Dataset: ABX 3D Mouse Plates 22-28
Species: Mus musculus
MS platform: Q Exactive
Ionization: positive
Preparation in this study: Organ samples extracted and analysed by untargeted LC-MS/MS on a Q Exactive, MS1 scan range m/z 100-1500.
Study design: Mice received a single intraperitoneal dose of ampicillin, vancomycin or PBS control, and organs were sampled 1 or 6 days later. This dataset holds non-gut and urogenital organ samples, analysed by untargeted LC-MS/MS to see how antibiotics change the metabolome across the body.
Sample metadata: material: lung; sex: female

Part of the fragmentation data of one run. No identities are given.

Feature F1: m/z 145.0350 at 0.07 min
top (over 50%): m/z 122.019
mid (5 to 20%): m/z 84.960 / 121.966 / 97.007
low (up to 5%): m/z 104.008 / 78.997 / 126.955 / 62.929 / 118.968 / 145.035

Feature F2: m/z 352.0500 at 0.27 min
top (over 50%): m/z 206.055 / 352.055 / 223.012 / 146.981
high (20 to 50%): m/z 205.986 / 335.028 / 301.041
mid (5 to 20%): m/z 120.003 / 174.013 / 86.096

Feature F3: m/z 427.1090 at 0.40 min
top (over 50%): m/z 159.028
high (20 to 50%): m/z 136.062 / 291.069
mid (5 to 20%): m/z 177.033
low (up to 5%): m/z 298.052 / 97.028 / 130.049 / 395.763 / 232.830 / 126.857

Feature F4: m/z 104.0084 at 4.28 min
top (over 50%): m/z 97.007
high (20 to 50%): m/z 78.997
mid (5 to 20%): m/z 84.960 / 60.987 / 58.066 / 62.929 / 99.003
low (up to 5%): m/z 60.081 / 56.965 / 71.952

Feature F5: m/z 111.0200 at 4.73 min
top (over 50%): m/z 88.004
high (20 to 50%): m/z 70.942 / 87.004 / 97.009 / 89.002
mid (5 to 20%): m/z 88.952 / 98.007 / 70.958 / 77.999
low (up to 5%): m/z 69.934

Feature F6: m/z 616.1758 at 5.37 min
top (over 50%): m/z 616.176 / 557.163
mid (5 to 20%): m/z 498.151 / 558.167
low (up to 5%): m/z 499.151 / 334.958 / 234.932 / 96.906 / 429.821 / 241.890

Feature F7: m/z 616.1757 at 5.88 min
top (over 50%): m/z 616.176
high (20 to 50%): m/z 557.162
mid (5 to 20%): m/z 498.149 / 558.168
low (up to 5%): m/z 499.020 / 86.970

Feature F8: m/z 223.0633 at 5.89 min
top (over 50%): m/z 199.996 / 84.960
high (20 to 50%): m/z 176.980 / 223.064 / 200.973 / 155.975 / 205.126 / 75.874
mid (5 to 20%): m/z 86.074

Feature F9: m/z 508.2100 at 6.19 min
top (over 50%): m/z 213.956
high (20 to 50%): m/z 269.982
mid (5 to 20%): m/z 184.073 / 226.940 / 104.107 / 195.946 / 466.383 / 60.987 / 90.049

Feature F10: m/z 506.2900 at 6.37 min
top (over 50%): m/z 88.039
high (20 to 50%): m/z 155.010
mid (5 to 20%): m/z 265.252
low (up to 5%): m/z 98.984 / 195.003 / 121.101 / 313.273 / 247.241 / 70.029 / 453.256

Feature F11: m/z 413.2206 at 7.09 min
top (over 50%): m/z 311.189 / 293.178
mid (5 to 20%): m/z 367.214 / 329.199 / 312.192
low (up to 5%): m/z 294.182 / 268.202 / 159.844 / 256.989 / 54.063

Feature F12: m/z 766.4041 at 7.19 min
top (over 50%): m/z 299.195
mid (5 to 20%): m/z 88.997 / 402.144 / 713.506 / 62.982 / 321.266 / 162.906 / 293.950 / 312.161
low (up to 5%): m/z 65.957

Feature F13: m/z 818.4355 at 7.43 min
top (over 50%): m/z 325.211
mid (5 to 20%): m/z 62.982 / 88.997 / 326.215 / 162.907 / 428.159 / 323.194
low (up to 5%): m/z 343.194 / 818.436 / 184.073

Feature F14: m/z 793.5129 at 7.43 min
top (over 50%): m/z 319.194 / 337.204
high (20 to 50%): m/z 393.231
mid (5 to 20%): m/z 320.198 / 338.208 / 439.236
low (up to 5%): m/z 360.222 / 394.233 / 775.501 / 249.152

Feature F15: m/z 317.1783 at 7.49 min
top (over 50%): m/z 317.178
low (up to 5%): m/z 136.076 / 56.965 / 231.947

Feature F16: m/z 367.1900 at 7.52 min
top (over 50%): m/z 303.146 / 174.990 / 189.005 / 173.011
high (20 to 50%): m/z 321.158 / 116.972 / 177.006 / 116.984 / 158.995 / 285.135

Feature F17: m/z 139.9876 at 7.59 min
top (over 50%): m/z 116.972
mid (5 to 20%): m/z 57.935 / 98.961 / 74.097 / 139.988
low (up to 5%): m/z 56.965 / 72.937 / 67.935 / 117.975

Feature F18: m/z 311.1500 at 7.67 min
top (over 50%): m/z 189.005 / 174.990 / 185.011
high (20 to 50%): m/z 203.021 / 131.000 / 199.026 / 170.995 / 143.000 / 157.016
mid (5 to 20%): m/z 181.053

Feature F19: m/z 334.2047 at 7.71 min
top (over 50%): m/z 311.189
high (20 to 50%): m/z 293.178
mid (5 to 20%): m/z 329.201
low (up to 5%): m/z 282.899

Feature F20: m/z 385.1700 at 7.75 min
top (over 50%): m/z 189.005 / 385.168
high (20 to 50%): m/z 174.990 / 140.985 / 170.995 / 211.026 / 185.011
mid (5 to 20%): m/z 169.016 / 197.011 / 186.990

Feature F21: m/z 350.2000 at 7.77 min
top (over 50%): m/z 251.081
mid (5 to 20%): m/z 239.081 / 252.085 / 350.199
low (up to 5%): m/z 223.086 / 309.150 / 238.073

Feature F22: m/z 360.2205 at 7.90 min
top (over 50%): m/z 319.194 / 337.204
mid (5 to 20%): m/z 320.197
low (up to 5%): m/z 121.100 / 338.207 / 341.294 / 91.054 / 83.086 / 85.907 / 95.085

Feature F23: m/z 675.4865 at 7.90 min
top (over 50%): m/z 319.194 / 337.204 / 339.220
high (20 to 50%): m/z 321.209
mid (5 to 20%): m/z 395.246 / 320.199
low (up to 5%): m/z 340.225 / 357.233 / 338.206 / 497.436

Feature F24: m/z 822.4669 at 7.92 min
top (over 50%): m/z 327.226
high (20 to 50%): m/z 88.997
mid (5 to 20%): m/z 430.177 / 62.982 / 328.230 / 162.907
low (up to 5%): m/z 822.457 / 444.153 / 732.200 / 218.748

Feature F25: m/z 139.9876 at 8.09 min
top (over 50%): m/z 116.972
mid (5 to 20%): m/z 57.935 / 98.961 / 74.097 / 139.988
low (up to 5%): m/z 117.975 / 126.967

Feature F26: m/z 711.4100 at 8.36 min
top (over 50%): m/z 327.226 / 90.976
mid (5 to 20%): m/z 328.231 / 697.176
low (up to 5%): m/z 158.964 / 127.931 / 87.977

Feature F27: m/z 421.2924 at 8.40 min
top (over 50%): m/z 421.292
mid (5 to 20%): m/z 155.010 / 183.041 / 98.984 / 105.964

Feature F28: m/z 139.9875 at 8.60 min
top (over 50%): m/z 116.972
mid (5 to 20%): m/z 57.935 / 98.961
low (up to 5%): m/z 139.988 / 74.097 / 117.975 / 72.937

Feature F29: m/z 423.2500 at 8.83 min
top (over 50%): m/z 174.990 / 189.005 / 359.209 / 173.011
high (20 to 50%): m/z 116.972 / 177.005 / 377.221 / 341.198 / 158.995 / 203.021

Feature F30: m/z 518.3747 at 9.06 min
top (over 50%): m/z 361.192 / 417.254
high (20 to 50%): m/z 305.129 / 473.317
mid (5 to 20%): m/z 249.066 / 362.196
low (up to 5%): m/z 57.070 / 418.258 / 474.323 / 205.111

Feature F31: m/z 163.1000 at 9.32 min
top (over 50%): m/z 163.098 / 113.964
high (20 to 50%): m/z 131.974 / 72.937
low (up to 5%): m/z 90.948 / 122.071 / 123.055 / 121.076 / 75.917 / 144.029

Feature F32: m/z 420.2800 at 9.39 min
top (over 50%): m/z 321.159
high (20 to 50%): m/z 420.275
mid (5 to 20%): m/z 71.086 / 322.161 / 251.081 / 149.024
low (up to 5%): m/z 79.879 / 126.124 / 50.010

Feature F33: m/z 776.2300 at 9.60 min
top (over 50%): m/z 91.057 / 355.070 / 299.062 / 359.028
high (20 to 50%): m/z 285.010 / 225.042 / 223.064 / 73.047 / 167.055 / 371.099

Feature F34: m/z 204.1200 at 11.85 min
top (over 50%): m/z 113.964
high (20 to 50%): m/z 112.967 / 131.974
mid (5 to 20%): m/z 130.977 / 154.990 / 72.937 / 116.951
low (up to 5%): m/z 71.940 / 122.071 / 134.962
